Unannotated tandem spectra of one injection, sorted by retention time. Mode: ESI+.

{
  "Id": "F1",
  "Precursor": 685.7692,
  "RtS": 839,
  "ms2": [[349.1220,1000],[444.9297,470],[445.2753,537],[598.3251,491],[643.3951,572],[648.1472,598],[649.3080,561],[659.7164,454],[666.1245,464],[683.9907,415]]
}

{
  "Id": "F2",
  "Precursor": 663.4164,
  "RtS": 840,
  "ms2": [[495.2257,299],[496.2275,182],[518.2515,21],[551.2723,911],[552.2444,343],[607.3000,1000],[608.2782,236],[661.4267,58]]
}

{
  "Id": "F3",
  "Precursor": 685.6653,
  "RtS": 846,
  "ms2": [[339.1171,688],[416.0592,612],[467.4931,623],[525.1467,565],[560.2146,1000],[637.4288,765],[648.1960,597],[649.1789,875],[669.3281,556],[672.4907,661]]
}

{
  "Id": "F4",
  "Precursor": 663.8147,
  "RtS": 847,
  "ms2": [[495.2487,182],[496.2340,86],[497.1936,32],[551.2497,717],[552.2238,353],[553.2435,58],[607.3091,1000],[607.8582,31],[608.2831,279],[609.3156,24]]
}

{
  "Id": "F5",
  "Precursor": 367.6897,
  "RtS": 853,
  "ms2": [[185.1045,41],[199.1270,47],[227.1588,53],[241.1398,62],[255.1758,76],[283.1810,81],[331.3009,243],[332.3134,64],[349.2643,1000],[350.2669,246]]
}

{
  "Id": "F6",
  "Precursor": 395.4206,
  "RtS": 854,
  "ms2": [[251.0977,261],[255.1726,193],[269.0948,259],[283.1283,132],[293.1308,175],[311.1630,683],[312.1789,149],[376.2859,198],[377.2168,1000],[378.2440,243]]
}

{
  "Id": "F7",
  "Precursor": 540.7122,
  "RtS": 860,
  "ms2": [[256.2087,715],[257.2185,167],[258.2132,53],[283.2607,254],[284.2715,360],[285.1044,83],[311.2675,1000],[312.2156,201],[412.8035,46],[423.2837,125]]
}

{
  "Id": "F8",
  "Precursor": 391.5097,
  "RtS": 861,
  "ms2": [[113.0989,71],[148.9769,1000],[149.9424,97],[166.9659,238],[260.7344,40],[263.0957,37],[267.0871,84],[279.0038,428],[280.0356,35],[281.1296,43]]
}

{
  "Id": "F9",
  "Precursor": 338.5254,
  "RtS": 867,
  "ms2": [[135.0812,105],[149.1015,87],[163.1452,96],[191.1924,68],[205.1593,76],[254.1923,67],[303.2547,886],[304.2778,210],[321.2353,1000],[322.2632,169]]
}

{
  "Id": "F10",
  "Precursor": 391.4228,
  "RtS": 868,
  "ms2": [[113.0632,60],[148.9750,1000],[150.0097,57],[166.9647,286],[194.9694,60],[267.1447,68],[278.7227,167],[278.9966,351],[289.0911,57],[375.2332,48]]
}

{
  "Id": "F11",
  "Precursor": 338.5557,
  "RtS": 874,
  "ms2": [[109.1357,86],[135.0890,137],[149.1039,102],[163.1263,111],[240.1876,75],[254.2329,91],[303.2610,1000],[304.2391,152],[321.2370,928],[322.2155,171]]
}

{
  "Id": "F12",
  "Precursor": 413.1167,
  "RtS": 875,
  "ms2": [[170.8832,122],[188.9421,231],[191.0070,175],[284.0770,301],[301.0672,1000],[301.9998,197],[341.3302,137],[393.2320,629],[394.1092,107],[395.2871,309]]
}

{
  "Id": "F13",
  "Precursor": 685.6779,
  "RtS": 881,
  "ms2": [[227.0843,447],[403.0563,842],[473.2565,675],[515.4573,495],[573.3093,492],[638.8030,566],[643.2094,450],[649.1413,606],[669.2920,745],[683.2882,1000]]
}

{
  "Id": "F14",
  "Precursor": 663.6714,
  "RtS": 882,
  "ms2": [[495.2318,211],[496.2418,180],[497.2186,31],[551.2554,861],[551.7504,23],[552.2031,337],[553.2250,42],[607.2856,1000],[608.2690,343],[647.3696,21]]
}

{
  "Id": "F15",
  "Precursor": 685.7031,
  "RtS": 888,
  "ms2": [[459.3590,676],[516.1567,942],[553.9916,1000],[598.2944,701],[615.3715,582],[619.2720,564],[623.3353,663],[637.9084,667],[648.9906,718],[667.4008,782]]
}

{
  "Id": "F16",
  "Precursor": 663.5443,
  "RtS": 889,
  "ms2": [[495.1970,237],[496.2228,171],[497.2184,25],[551.2250,759],[552.2817,314],[553.1450,24],[607.2596,1000],[608.3215,256],[609.3728,47]]
}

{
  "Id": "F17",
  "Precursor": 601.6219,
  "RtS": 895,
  "ms2": [[333.1935,174],[350.1169,267],[395.2747,284],[415.3072,185],[419.2460,554],[475.1981,1000],[476.2138,244],[515.2468,343],[573.3904,459],[583.2986,222]]
}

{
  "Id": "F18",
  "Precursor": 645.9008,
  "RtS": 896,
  "ms2": [[311.0806,277],[329.0865,398],[385.2776,543],[423.0720,447],[441.2146,973],[476.7917,407],[545.2416,523],[591.3728,1000],[627.3895,325],[644.3945,255]]
}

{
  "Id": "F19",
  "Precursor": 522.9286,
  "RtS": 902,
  "ms2": [[268.2362,34],[270.2477,676],[271.2277,74],[298.3010,1000],[299.2761,205],[505.3878,28]]
}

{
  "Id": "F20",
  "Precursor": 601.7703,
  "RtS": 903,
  "ms2": [[381.0206,341],[415.1536,1000],[419.1884,565],[475.1875,704],[529.1629,352],[543.3530,906],[581.2094,356],[582.5980,621],[583.1876,647],[585.2006,366]]
}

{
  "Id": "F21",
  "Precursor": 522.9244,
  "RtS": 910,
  "ms2": [[270.2069,854],[271.2969,198],[298.2993,1000],[299.3564,361],[300.3072,49],[355.0798,53],[436.8665,51],[452.4261,60],[456.6873,50],[504.3182,55]]
}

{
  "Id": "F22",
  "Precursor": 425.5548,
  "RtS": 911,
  "ms2": [[239.1145,182],[309.1948,137],[339.1474,220],[365.1684,290],[367.1435,151],[368.1350,124],[379.8878,124],[407.2609,1000],[408.2567,354],[409.2120,127]]
}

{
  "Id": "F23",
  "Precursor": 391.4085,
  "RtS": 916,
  "ms2": [[148.9699,1000],[166.9735,333],[237.0806,290],[263.2103,282],[265.0609,994],[266.0484,791],[279.0136,391],[333.1935,314],[346.7044,326],[389.7164,373]]
}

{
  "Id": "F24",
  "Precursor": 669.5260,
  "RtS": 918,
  "ms2": [[333.1416,1000],[341.1222,231],[389.2001,542],[490.5532,286],[519.2657,223],[531.7521,244],[602.3829,234],[623.1666,272],[652.2184,229],[667.5076,333]]
}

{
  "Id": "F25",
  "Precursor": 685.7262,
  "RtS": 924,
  "ms2": [[407.1157,730],[488.4720,1000],[515.2258,915],[543.7100,579],[617.5884,543],[622.4283,663],[640.3116,733],[643.5531,558],[669.3166,658],[683.2764,856]]
}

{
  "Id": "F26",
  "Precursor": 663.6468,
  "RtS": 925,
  "ms2": [[451.2784,54],[495.2241,296],[496.2827,126],[497.1777,43],[551.2535,976],[552.2289,394],[553.2544,69],[607.2373,1000],[607.4192,112],[608.2464,340]]
}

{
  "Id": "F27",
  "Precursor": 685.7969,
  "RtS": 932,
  "ms2": [[281.1467,225],[398.9593,268],[515.3993,1000],[516.6787,223],[552.2096,539],[566.5217,219],[615.4675,198],[648.4172,252],[667.4434,389],[683.2260,191]]
}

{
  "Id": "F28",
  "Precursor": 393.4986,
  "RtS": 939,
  "ms2": [[199.0013,76],[211.0516,113],[235.0361,49],[251.0810,72],[253.0583,44],[267.1046,177],[268.0958,1000],[269.0890,280],[270.1490,53],[335.2217,99]]
}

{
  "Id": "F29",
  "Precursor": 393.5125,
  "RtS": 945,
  "ms2": [[199.0603,106],[251.1277,68],[253.1223,60],[267.1698,239],[268.1184,1000],[269.1401,460],[270.0815,83],[309.1743,68],[335.1923,175],[375.2161,92]]
}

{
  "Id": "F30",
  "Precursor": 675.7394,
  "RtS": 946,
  "ms2": [[262.9883,109],[285.0638,116],[419.0625,638],[420.0678,240],[533.2480,102],[541.2269,1000],[542.2701,275],[628.8662,112],[632.9152,101],[638.8665,130]]
}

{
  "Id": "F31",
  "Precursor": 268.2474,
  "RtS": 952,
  "ms2": [[109.0699,72],[111.0045,112],[123.0898,78],[124.9588,86],[154.9180,736],[174.9160,211],[182.1743,104],[210.9884,1000],[226.1215,208],[240.8032,68]]
}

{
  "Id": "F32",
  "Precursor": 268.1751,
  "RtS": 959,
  "ms2": [[110.1347,98],[139.0223,88],[144.9278,87],[154.8982,775],[172.9906,110],[174.8902,177],[176.9033,213],[210.9790,1000],[248.9020,92],[249.0699,78]]
}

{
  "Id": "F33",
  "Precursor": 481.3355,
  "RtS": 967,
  "ms2": [[239.0705,36],[283.0782,128],[325.1833,158],[326.1794,40],[355.1444,1000],[356.1674,250],[435.2491,35],[453.2325,134],[454.2578,41],[465.2603,87]]
}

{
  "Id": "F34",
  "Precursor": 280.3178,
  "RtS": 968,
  "ms2": [[109.0820,559],[112.0515,1000],[126.1392,583],[147.0274,322],[148.8775,370],[166.8657,576],[196.2261,350],[199.0341,591],[210.8148,399],[236.1685,379]]
}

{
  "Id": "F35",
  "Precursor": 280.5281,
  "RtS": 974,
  "ms2": [[109.0695,413],[112.0667,1000],[120.9299,873],[124.1137,494],[166.0532,546],[189.1095,385],[221.0947,418],[225.9594,341],[258.9865,401],[263.0376,878]]
}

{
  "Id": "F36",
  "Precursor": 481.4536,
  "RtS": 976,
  "ms2": [[226.8423,117],[283.0715,1000],[311.0418,124],[325.1605,124],[355.1483,513],[453.2296,185],[462.2569,110],[463.2357,144],[464.3808,117],[465.1956,663]]
}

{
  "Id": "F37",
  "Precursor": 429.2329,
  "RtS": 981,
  "ms2": [[164.9373,466],[226.8611,531],[259.7343,550],[261.1030,708],[311.2311,922],[312.1848,465],[362.7825,500],[387.1133,448],[409.2285,972],[410.3334,1000]]
}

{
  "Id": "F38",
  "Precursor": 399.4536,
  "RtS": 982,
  "ms2": [[144.9906,269],[215.1890,450],[217.0627,1000],[230.7874,285],[272.1653,276],[299.0553,297],[311.3154,292],[327.3228,955],[328.2488,298],[381.1192,654]]
}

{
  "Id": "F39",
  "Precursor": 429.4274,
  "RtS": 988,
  "ms2": [[226.8382,726],[261.1077,347],[267.0120,253],[309.1873,308],[311.2641,1000],[361.7322,206],[362.7375,631],[371.2317,188],[384.1518,197],[411.1671,178]]
}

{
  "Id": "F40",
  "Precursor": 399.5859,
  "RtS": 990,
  "ms2": [[217.0355,947],[327.3177,1000],[329.2063,332],[332.7256,279],[338.9455,297],[339.2258,398],[377.2890,395],[381.2404,351],[383.0524,277],[397.4467,345]]
}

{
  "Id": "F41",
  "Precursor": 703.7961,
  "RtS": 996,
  "ms2": [[263.0699,105],[374.4600,67],[419.1053,869],[420.1730,188],[569.2761,1000],[570.2314,306],[571.4252,73],[635.4827,163],[669.3346,53],[685.3184,99]]
}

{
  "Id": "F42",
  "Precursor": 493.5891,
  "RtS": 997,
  "ms2": [[243.1859,126],[261.1470,304],[262.1672,82],[269.0454,115],[279.1712,173],[381.1932,1000],[382.2198,225],[383.1840,53],[475.3299,529],[476.3323,153]]
}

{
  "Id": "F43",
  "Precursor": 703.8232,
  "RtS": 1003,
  "ms2": [[263.0035,94],[284.9444,74],[419.1439,692],[436.2611,93],[569.3351,1000],[570.3074,184],[579.4042,132],[607.8669,74],[635.3170,192],[636.3481,96]]
}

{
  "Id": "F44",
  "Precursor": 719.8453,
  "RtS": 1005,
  "ms2": [[485.3382,172],[558.6156,187],[582.6071,287],[583.7105,226],[607.4167,341],[672.2126,1000],[673.2252,821],[673.6398,185],[674.1696,665],[697.3657,223]]
}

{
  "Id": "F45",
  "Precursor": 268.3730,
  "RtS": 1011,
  "ms2": [[111.0922,53],[154.9669,540],[174.9163,177],[176.8905,83],[178.1155,56],[206.0656,77],[211.0155,1000],[211.9095,81],[226.2408,121],[265.8653,54]]
}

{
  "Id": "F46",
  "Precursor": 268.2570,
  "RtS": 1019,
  "ms2": [[124.0843,104],[155.0148,672],[155.9902,56],[174.8560,267],[176.8953,104],[184.1469,58],[206.0844,61],[210.9981,1000],[217.0533,65],[251.0519,111]]
}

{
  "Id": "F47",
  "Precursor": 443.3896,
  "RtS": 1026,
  "ms2": [[226.8234,509],[261.0157,406],[296.7257,163],[306.7788,1000],[308.7744,865],[374.7622,254],[376.7128,160],[415.1614,152],[420.6877,104],[427.2294,131]]
}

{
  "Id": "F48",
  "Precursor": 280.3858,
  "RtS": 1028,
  "ms2": [[119.0428,629],[120.9935,1000],[122.0069,514],[126.0266,584],[148.9874,707],[209.0616,499],[232.7629,735],[234.0476,572],[260.2701,850],[261.1359,479]]
}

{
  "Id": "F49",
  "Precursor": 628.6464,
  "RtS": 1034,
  "ms2": [[404.0536,383],[405.0341,106],[516.1626,1000],[517.1514,373],[518.1879,60]]
}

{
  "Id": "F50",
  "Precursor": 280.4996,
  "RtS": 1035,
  "ms2": [[107.0751,750],[112.1341,1000],[121.0840,672],[122.0493,476],[124.0316,702],[124.9227,515],[154.0772,856],[177.0903,686],[196.0420,636],[261.0649,598]]
}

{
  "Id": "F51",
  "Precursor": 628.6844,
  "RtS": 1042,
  "ms2": [[404.0486,329],[405.0752,111],[405.9975,25],[474.3362,21],[516.1514,1000],[517.1564,291],[518.1969,34],[609.2912,23]]
}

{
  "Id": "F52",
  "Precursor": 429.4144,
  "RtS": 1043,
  "ms2": [[165.0131,365],[226.9007,1000],[261.0331,337],[309.2612,237],[311.2890,879],[362.6817,763],[387.0914,319],[389.1692,202],[401.2274,171],[411.0251,230]]
}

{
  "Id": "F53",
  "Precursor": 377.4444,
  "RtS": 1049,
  "ms2": [[183.0542,125],[251.1037,447],[252.1040,122],[253.1024,261],[269.2250,130],[283.1451,195],[293.1419,1000],[294.1617,257],[297.1521,141],[307.1498,239]]
}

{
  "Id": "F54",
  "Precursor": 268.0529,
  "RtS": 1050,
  "ms2": [[100.0247,78],[113.9911,81],[123.9901,79],[154.9554,552],[174.8498,256],[205.1781,67],[211.0150,1000],[226.1742,130],[227.2323,82],[248.1316,83]]
}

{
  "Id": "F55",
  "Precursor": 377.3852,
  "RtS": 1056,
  "ms2": [[195.0380,122],[197.0976,117],[251.1329,341],[253.1071,220],[269.1101,137],[283.1328,129],[293.1382,1000],[297.1450,167],[307.1549,192],[308.7888,409]]
}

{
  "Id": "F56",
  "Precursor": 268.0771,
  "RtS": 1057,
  "ms2": [[109.0960,72],[131.9593,85],[154.8761,427],[174.8761,319],[176.9015,81],[208.7720,64],[211.0210,1000],[226.1589,189],[227.1688,78],[248.1366,68]]
}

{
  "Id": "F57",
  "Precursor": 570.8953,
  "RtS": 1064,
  "ms2": [[235.0910,1000],[236.0617,108],[291.0814,785],[292.0429,149],[335.1738,80],[357.1957,51],[359.1898,67],[371.1239,113],[521.4600,37],[552.8887,38]]
}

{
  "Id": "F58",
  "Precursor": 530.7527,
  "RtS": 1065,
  "ms2": [[194.9925,1000],[251.0129,451],[335.2555,86],[337.2030,120],[349.0989,77],[357.1304,214],[359.1582,94],[511.2582,151],[513.2423,102],[514.3908,99]]
}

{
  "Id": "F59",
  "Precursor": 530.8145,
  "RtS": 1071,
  "ms2": [[195.0587,1000],[251.0307,265],[337.1251,140],[349.0974,189],[357.1538,190],[402.9417,157],[437.3395,197],[460.7380,137],[489.0334,211],[511.4008,176]]
}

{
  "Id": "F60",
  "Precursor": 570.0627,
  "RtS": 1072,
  "ms2": [[227.1393,122],[235.0644,1000],[236.1089,86],[291.0252,666],[335.1524,87],[342.0872,269],[371.0971,215],[432.6868,90],[523.1840,100],[553.2155,135]]
}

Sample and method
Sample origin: Fungi
Instrument: amaZon X
Study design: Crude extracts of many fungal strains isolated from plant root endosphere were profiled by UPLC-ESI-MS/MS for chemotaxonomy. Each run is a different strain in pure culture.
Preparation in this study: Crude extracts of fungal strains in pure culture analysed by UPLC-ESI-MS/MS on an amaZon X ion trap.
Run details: material: crude extract of pure fungal culture; setting: root endosphere isolate; method: UPLC-ESI-MS/MS, amaZon X
Dataset: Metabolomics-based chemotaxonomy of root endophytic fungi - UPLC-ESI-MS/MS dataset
